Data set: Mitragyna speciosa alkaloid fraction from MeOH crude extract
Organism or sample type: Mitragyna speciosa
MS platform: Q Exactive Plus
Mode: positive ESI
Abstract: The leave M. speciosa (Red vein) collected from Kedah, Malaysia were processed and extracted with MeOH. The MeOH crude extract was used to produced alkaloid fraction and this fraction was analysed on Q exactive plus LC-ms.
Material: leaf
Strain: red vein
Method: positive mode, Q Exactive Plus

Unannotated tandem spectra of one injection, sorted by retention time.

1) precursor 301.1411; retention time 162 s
- 301.1409 (100)
- 232.8114 (5)
- 102.0914 (15)
- 85.8085 (6)
- 67.3661 (4)

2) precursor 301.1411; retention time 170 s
- 301.1409 (100)
- 283.1759 (6)
- 251.8503 (5)
- 123.1165 (7)
- 102.0915 (18)
- 51.9141 (4)
- 51.0125 (4)

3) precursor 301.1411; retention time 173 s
- 301.1411 (100)
- 253.8797 (6)
- 204.2581 (6)
- 102.0914 (11)
- 92.0617 (6)
- 89.0597 (12)
- 76.0868 (6)

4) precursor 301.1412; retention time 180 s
- 301.1409 (100)
- 283.1765 (9)
- 210.9520 (4)
- 198.1538 (6)
- 154.1743 (5)
- 133.0865 (5)
- 108.0487 (4)
- 102.0917 (13)
- 89.0600 (12)
- 59.8878 (4)
- 58.9417 (4)

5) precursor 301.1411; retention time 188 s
- 301.1410 (100)
- 283.1743 (18)
- 208.9352 (5)
- 177.1110 (7)
- 133.0858 (12)
- 102.0912 (11)
- 89.0600 (26)
- 58.0621 (4)

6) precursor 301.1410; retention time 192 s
- 301.1406 (100)
- 283.1752 (27)
- 177.1107 (6)
- 175.0947 (5)
- 133.0860 (17)
- 113.9252 (5)
- 102.0913 (19)
- 89.0600 (37)
- 89.0552 (6)
- 64.9153 (4)

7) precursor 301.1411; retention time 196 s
- 301.1411 (100)
- 284.1779 (10)
- 283.1746 (47)
- 250.0147 (7)
- 177.1116 (12)
- 163.9260 (7)
- 160.9186 (7)
- 133.0861 (25)
- 122.0191 (7)
- 102.0915 (19)
- 89.0600 (64)
- 52.9760 (5)
- 51.9681 (5)

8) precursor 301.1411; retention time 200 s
- 301.1408 (100)
- 283.1746 (52)
- 200.8657 (5)
- 177.1122 (11)
- 133.0858 (31)
- 102.0914 (16)
- 89.0599 (62)
- 66.0664 (4)
- 50.0126 (4)

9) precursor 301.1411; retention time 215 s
- 301.1412 (100)
- 283.1756 (34)
- 177.1115 (7)
- 133.0859 (18)
- 114.9988 (5)
- 102.0914 (17)
- 89.0599 (36)

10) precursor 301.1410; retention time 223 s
- 301.1415 (100)
- 284.1780 (13)
- 283.1758 (30)
- 259.9889 (6)
- 177.1115 (8)
- 153.9089 (6)
- 133.0858 (21)
- 102.0915 (21)
- 94.0602 (5)
- 89.0599 (32)

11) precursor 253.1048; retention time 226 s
- 253.1042 (100)
- 244.2932 (7)
- 199.9236 (7)
- 195.7878 (6)
- 140.9332 (7)
- 136.0614 (14)
- 104.1072 (15)
- 103.0397 (8)
- 98.9844 (22)
- 89.0598 (9)
- 87.0440 (8)
- 79.9467 (6)
- 57.0702 (8)

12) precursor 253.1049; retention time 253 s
- 253.1044 (100)
- 211.0683 (4)
- 178.1760 (3)
- 136.0616 (9)
- 104.1073 (8)
- 98.9844 (20)
- 90.0097 (4)
- 88.9428 (3)
- 88.1031 (4)
- 63.0659 (3)

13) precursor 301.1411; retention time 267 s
- 301.1409 (100)
- 284.1788 (9)
- 283.1749 (52)
- 260.1813 (12)
- 259.1782 (86)
- 204.7706 (5)
- 177.1123 (14)
- 162.0874 (5)
- 133.0858 (38)
- 102.0914 (20)
- 89.0599 (86)

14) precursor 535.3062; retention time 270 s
- 535.3079 (100)
- 421.1644 (11)
- 319.1260 (18)
- 318.1311 (10)
- 317.1279 (78)
- 267.8251 (7)
- 245.2766 (6)
- 207.0007 (14)
- 205.0029 (49)
- 196.7842 (6)
- 168.1079 (6)
- 133.0498 (6)
- 93.1246 (7)
- 64.0102 (5)
- 54.9713 (5)

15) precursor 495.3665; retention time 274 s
- 495.3664 (12)
- 260.1818 (16)
- 259.1779 (100)

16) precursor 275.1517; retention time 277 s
- 275.1518 (100)
- 259.1780 (11)
- 151.1072 (6)
- 120.9954 (6)
- 68.0651 (5)

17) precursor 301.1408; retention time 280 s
- 301.1407 (38)
- 284.1770 (12)
- 283.1749 (70)
- 260.1809 (7)
- 259.1782 (42)
- 195.1221 (3)
- 177.1118 (13)
- 134.0894 (6)
- 133.0859 (48)
- 107.0700 (3)
- 102.0914 (5)
- 90.0635 (5)
- 89.0599 (100)

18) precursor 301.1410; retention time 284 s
- 301.1408 (83)
- 284.1796 (9)
- 283.1751 (65)
- 260.1814 (9)
- 259.1781 (45)
- 213.9730 (6)
- 195.1221 (7)
- 177.1126 (15)
- 133.0859 (40)
- 102.0914 (12)
- 90.0634 (7)
- 89.0599 (100)
- 60.9341 (4)

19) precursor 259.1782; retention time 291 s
- 259.1781 (100)
- 231.9531 (4)
- 121.0650 (4)
- 104.1068 (6)
- 95.8557 (4)
- 82.8766 (4)
- 72.0809 (4)

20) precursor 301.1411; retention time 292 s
- 301.1406 (100)
- 284.1777 (13)
- 283.1754 (65)
- 259.1775 (22)
- 199.7839 (5)
- 195.8162 (6)
- 177.1117 (14)
- 166.0680 (5)
- 133.0859 (40)
- 121.8517 (5)
- 102.0912 (11)
- 90.0631 (6)
- 89.0599 (95)
- 54.0638 (4)

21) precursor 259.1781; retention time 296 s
- 259.1778 (100)
- 237.3391 (6)
- 221.1377 (5)
- 146.0448 (7)
- 121.8240 (5)
- 85.1583 (6)
- 83.5916 (5)
- 52.3537 (5)

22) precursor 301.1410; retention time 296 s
- 301.1406 (80)
- 284.1784 (13)
- 283.1749 (63)
- 276.1503 (5)
- 259.1776 (16)
- 254.7684 (5)
- 254.0814 (6)
- 210.8936 (5)
- 177.1120 (14)
- 133.0861 (51)
- 102.0914 (16)
- 100.0583 (5)
- 89.0600 (100)
- 75.9232 (5)

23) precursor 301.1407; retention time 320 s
- 301.1408 (100)
- 284.1788 (9)
- 283.1752 (46)
- 259.1777 (8)
- 193.0607 (16)
- 175.0502 (11)
- 133.0860 (26)
- 102.0914 (10)
- 89.0598 (46)
- 63.9602 (5)

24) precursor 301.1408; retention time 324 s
- 301.1408 (100)
- 284.1788 (11)
- 283.1756 (34)
- 268.2346 (6)
- 259.1762 (10)
- 230.2313 (5)
- 177.1118 (9)
- 133.0860 (14)
- 129.1411 (5)
- 102.0913 (13)
- 89.0599 (58)
- 67.0775 (4)
- 62.0204 (5)
- 60.0036 (5)

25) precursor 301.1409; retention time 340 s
- 301.1404 (100)
- 283.1755 (27)
- 202.9488 (5)
- 177.1126 (6)
- 133.0859 (28)
- 102.0914 (15)
- 89.0598 (39)
- 75.0750 (5)
- 56.0640 (4)

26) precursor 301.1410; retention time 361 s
- 301.1406 (100)
- 283.1737 (28)
- 278.8068 (5)
- 133.0857 (11)
- 102.0913 (16)
- 89.0601 (38)
- 89.0341 (4)

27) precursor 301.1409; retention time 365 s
- 301.1408 (100)
- 284.1784 (8)
- 283.1737 (29)
- 177.1139 (6)
- 133.0858 (19)
- 102.0914 (13)
- 100.0430 (6)
- 90.9768 (7)
- 89.0600 (39)
- 87.8994 (5)

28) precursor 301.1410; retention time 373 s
- 301.1408 (100)
- 283.1754 (23)
- 133.0859 (15)
- 102.0915 (17)
- 89.0599 (38)

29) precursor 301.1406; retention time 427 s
- 283.1750 (62)
- 200.0796 (19)
- 135.9820 (17)
- 134.8504 (18)
- 133.0859 (52)
- 102.0913 (31)
- 100.8861 (18)
- 89.0600 (100)

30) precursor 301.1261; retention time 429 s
- 301.1224 (100)
- 283.1751 (9)
- 213.2392 (3)
- 151.1978 (3)
- 145.0498 (3)
- 133.0854 (6)
- 127.1639 (3)
- 121.1231 (3)
- 102.0915 (7)
- 89.0598 (15)
- 73.0777 (3)

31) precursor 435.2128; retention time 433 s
- 435.2127 (100)
- 417.2015 (13)
- 239.9864 (7)
- 106.2799 (7)
- 101.1800 (5)
- 85.2904 (7)
- 54.8871 (5)

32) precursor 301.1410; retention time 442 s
- 301.1391 (100)
- 283.1746 (27)
- 209.8476 (9)
- 177.1131 (10)
- 177.0444 (8)
- 133.9849 (6)
- 133.0860 (17)
- 102.0915 (25)
- 99.9276 (8)
- 97.8541 (7)
- 89.0601 (33)

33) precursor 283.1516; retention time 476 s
- 283.1511 (100)
- 242.0334 (4)
- 239.1487 (7)
- 207.1882 (3)
- 133.0859 (12)
- 115.0365 (8)
- 97.0331 (3)
- 89.0600 (32)

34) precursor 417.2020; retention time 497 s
- 417.2023 (100)
- 401.2061 (7)
- 306.1266 (6)
- 190.0860 (10)

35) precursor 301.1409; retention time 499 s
- 301.1422 (100)
- 283.1759 (31)
- 133.0859 (16)
- 130.0860 (5)
- 116.8908 (6)
- 105.1442 (6)
- 102.0913 (8)
- 89.0600 (31)
- 73.0479 (6)
- 64.9539 (5)

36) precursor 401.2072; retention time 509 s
- 401.2069 (100)
- 342.0874 (5)
- 269.1306 (9)
- 251.1241 (4)
- 245.9095 (5)
- 202.0335 (4)
- 190.0866 (7)
- 188.0704 (10)
- 150.0548 (15)
- 133.0858 (8)
- 110.0966 (8)
- 103.0392 (4)
- 89.0599 (8)

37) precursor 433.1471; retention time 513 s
- 433.1467 (100)
- 429.3046 (3)
- 424.4541 (3)
- 415.2540 (16)
- 305.9932 (3)
- 207.0598 (7)
- 206.0546 (46)
- 177.1122 (7)
- 133.0860 (14)
- 89.0599 (33)

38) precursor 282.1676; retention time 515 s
- 282.1673 (100)
- 239.1486 (5)
- 177.1124 (4)
- 151.0286 (4)
- 150.0265 (17)
- 149.0233 (19)
- 133.0860 (9)
- 89.0599 (25)

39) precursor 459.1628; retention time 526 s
- 459.1618 (100)
- 215.0703 (5)
- 133.0857 (9)
- 89.0599 (28)
- 70.0471 (5)

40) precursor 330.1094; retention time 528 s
- 330.1097 (84)
- 316.0888 (19)
- 315.0862 (100)
- 300.0647 (4)
- 271.0948 (5)
- 270.0844 (5)
- 269.0804 (25)
- 254.0552 (6)
- 208.0524 (6)
- 176.9897 (5)
- 174.9924 (8)
- 98.9843 (62)

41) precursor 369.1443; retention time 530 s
- 369.1433 (22)
- 367.1643 (4)
- 355.1273 (3)
- 354.1954 (6)
- 353.1858 (8)
- 338.1211 (4)
- 337.1180 (12)
- 265.1334 (15)
- 254.1367 (19)
- 253.1335 (100)
- 236.1309 (10)

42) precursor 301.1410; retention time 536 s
- 301.1405 (100)
- 283.1747 (20)
- 133.0859 (14)
- 102.0915 (17)
- 89.0600 (24)
- 82.9445 (6)

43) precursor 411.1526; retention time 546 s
- 411.1521 (100)
- 204.0628 (9)
- 184.0733 (11)
- 172.8183 (5)
- 118.0744 (5)

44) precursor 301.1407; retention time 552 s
- 301.1410 (100)
- 283.1752 (24)
- 236.2915 (7)
- 219.0994 (15)
- 133.0859 (14)
- 123.1166 (11)
- 102.0914 (18)
- 89.0599 (22)

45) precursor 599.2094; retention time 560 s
- 599.2107 (85)
- 381.9774 (7)
- 232.2188 (6)
- 225.9142 (7)
- 206.0504 (13)
- 205.0470 (100)
- 72.9735 (6)
- 57.8897 (6)

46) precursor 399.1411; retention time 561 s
- 399.1411 (100)
- 383.1948 (12)
- 269.1285 (7)
- 229.0963 (6)
- 176.0702 (17)
- 120.8741 (6)
- 97.0361 (5)
- 68.9963 (5)

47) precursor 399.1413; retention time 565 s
- 399.1414 (100)
- 383.1953 (15)
- 285.1600 (5)
- 238.1440 (9)
- 202.0604 (7)
- 176.0705 (20)
- 110.0966 (8)

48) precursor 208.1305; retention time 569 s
- 208.1313 (5)
- 162.0073 (10)
- 143.9967 (37)
- 125.9862 (11)
- 120.9809 (7)
- 102.9704 (19)
- 84.9600 (100)
- 73.0652 (3)

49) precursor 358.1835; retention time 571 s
- 356.2046 (100)
- 295.1798 (4)
- 225.1315 (9)
- 224.1279 (7)
- 213.1314 (11)
- 212.1276 (8)
- 195.1208 (3)
- 194.1181 (4)
- 193.1054 (4)
- 188.1070 (5)
- 175.0949 (5)
- 174.0911 (25)
- 161.0837 (5)
- 146.0872 (5)
- 145.0842 (41)
- 144.0806 (43)

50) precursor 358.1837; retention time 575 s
- 356.2046 (100)
- 225.1309 (7)
- 224.1281 (6)
- 213.1312 (8)
- 212.1273 (10)
- 195.1213 (3)
- 174.0915 (10)
- 146.0877 (3)
- 145.0842 (38)
- 144.0807 (41)

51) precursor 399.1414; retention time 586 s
- 399.1408 (100)
- 386.4434 (9)
- 383.1976 (22)
- 383.1487 (23)
- 339.1718 (13)
- 330.1080 (11)
- 271.1422 (12)
- 226.1439 (9)
- 190.0865 (19)
- 176.0705 (21)
- 167.0701 (24)
- 118.9822 (7)
- 106.9790 (8)
- 94.0343 (9)
- 91.1176 (7)
- 89.0599 (26)
- 87.0443 (25)
- 84.0820 (7)
- 77.9786 (7)
